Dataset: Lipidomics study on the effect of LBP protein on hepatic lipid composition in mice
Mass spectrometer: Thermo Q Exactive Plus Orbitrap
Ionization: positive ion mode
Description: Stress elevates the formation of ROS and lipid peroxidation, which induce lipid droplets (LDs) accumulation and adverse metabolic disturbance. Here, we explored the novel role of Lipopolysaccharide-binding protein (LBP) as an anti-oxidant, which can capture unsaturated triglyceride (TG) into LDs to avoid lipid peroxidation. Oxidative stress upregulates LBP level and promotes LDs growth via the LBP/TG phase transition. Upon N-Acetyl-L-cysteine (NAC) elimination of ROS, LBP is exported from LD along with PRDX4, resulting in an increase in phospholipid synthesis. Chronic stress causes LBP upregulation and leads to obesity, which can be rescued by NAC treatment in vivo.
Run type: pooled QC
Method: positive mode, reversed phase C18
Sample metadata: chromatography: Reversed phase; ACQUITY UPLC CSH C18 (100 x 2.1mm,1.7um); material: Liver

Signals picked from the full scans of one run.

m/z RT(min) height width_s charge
1034.9535 18.29 1.8e6 6 1
1018.9794 18.29 1.5e6 6 1
1173.0586 18.29 1.1e6 5 1
1060.9681 18.29 8.8e5 4 -
1685.4612 18.31 2.6e6 5 -
1686.9621 18.31 1.9e6 4 1
1008.9392 18.31 1.3e6 5 -
1109.0034 18.31 6.7e5 11 1
1722.4722 18.33 2.0e6 5 2
992.9625 18.33 1.3e6 9 1
1085.0265 18.35 4.9e6 5 1
1111.0427 18.35 4.7e6 5 1
1059.0107 18.35 2.5e6 5 1
1329.2409 18.35 7.4e5 5 -
954.8480 18.35 4.6e5 32 1
1149.0560 18.37 2.7e6 9 1
806.5736 18.37 8.0e5 10 -
760.5872 18.37 8.0e5 7 1
782.5718 18.37 7.4e5 10 -
810.6045 18.37 7.4e5 5 -
1092.9737 18.39 7.1e6 5 1
1177.0799 18.39 1.9e6 11 1
1275.1248 18.39 1.0e6 6 1
956.8664 18.39 7.5e5 33 -
1163.0557 18.39 6.9e5 5 1
339.2907 18.39 6.5e5 165 -
974.9125 18.39 4.5e5 10 -
1137.0368 18.42 1.3e7 5 1
1049.9309 18.42 3.7e6 5 1
1183.1357 18.42 2.9e6 5 1
1123.0209 18.42 2.6e6 3 -
1209.1516 18.42 2.1e6 3 1
1169.1198 18.42 1.9e6 5 1
1130.0118 18.42 1.7e6 5 1
1157.1197 18.42 1.5e6 5 1
266.7355 18.42 1.4e6 5 -
766.6589 18.42 1.3e6 182 -
1195.1362 18.42 1.2e6 5 1
1144.1071 18.42 1.1e6 6 -
266.9863 18.42 1.1e6 5 -
1143.1034 18.42 8.9e5 6 -
1175.0665 18.42 8.7e5 16 1
266.7445 18.42 5.7e5 7 -
820.6026 18.42 4.2e5 37 -
1096.9949 18.43 2.9e6 7 -
1103.9970 18.43 2.3e6 6 1
1047.0103 18.43 1.7e6 6 1
1077.9698 18.43 1.4e6 6 1
1202.0917 18.43 6.1e5 6 1
783.5764 18.43 4.6e5 11 -
759.5766 18.43 4.5e5 19 -
1062.9835 18.45 1.1e6 5 1
1113.0577 18.50 8.0e6 5 1
1087.0420 18.50 6.8e6 5 1
1139.0737 18.50 3.3e6 4 1
1082.9813 18.50 5.7e5 13 -
1061.0268 18.52 6.3e5 5 1
1094.9898 18.55 9.8e6 6 1
1399.3174 18.55 7.0e6 5 1
1132.0286 18.55 3.3e6 5 1
1211.1668 18.55 2.5e6 5 1
1106.0127 18.55 2.5e6 6 1
1197.1513 18.55 1.6e6 5 1
1171.1347 18.55 1.4e6 6 1
827.7836 18.55 9.8e5 126 1
1158.0427 18.55 9.5e5 5 1
1237.1820 18.55 7.0e5 4 1
281.7640 18.55 6.6e5 5 -
1122.0054 18.55 6.4e5 5 -
1121.0069 18.55 5.4e5 9 -
1075.0416 18.58 3.4e6 6 1
1179.0950 18.58 3.2e6 6 1
1185.1500 18.58 2.1e6 6 1
282.2803 18.60 1.5e6 179 -
1141.0884 18.62 4.7e6 5 1
1205.1164 18.62 7.3e5 9 1
1115.0730 18.64 4.2e6 5 1
1167.1043 18.64 1.2e6 5 1
878.7358 18.64 4.3e5 30 -
796.7423 18.67 2.2e6 147 1
1089.0574 18.67 6.6e5 7 1
1160.0599 18.69 1.5e6 6 1
1239.1984 18.69 1.4e6 5 1
1225.1833 18.69 9.0e5 6 1
1181.1201 18.71 6.5e6 5 1
1134.0444 18.71 1.5e6 5 1
1213.1817 18.71 1.1e6 5 1
1199.1667 18.71 7.2e5 6 1
1186.0754 18.71 4.6e5 5 -
1103.0733 18.73 2.3e6 5 1
1207.1348 18.73 1.3e6 6 1
838.7899 18.73 7.3e5 131 -
855.8145 18.75 1.6e6 127 1
213.1976 18.75 4.2e5 119 -
1169.1202 18.77 2.2e6 5 1
1143.1056 18.77 1.7e6 5 1
866.8221 18.77 1.1e6 140 -
1195.1358 18.77 7.1e5 5 1
205.0869 18.80 4.4e5 165 -
338.3430 18.82 8.6e5 162 -
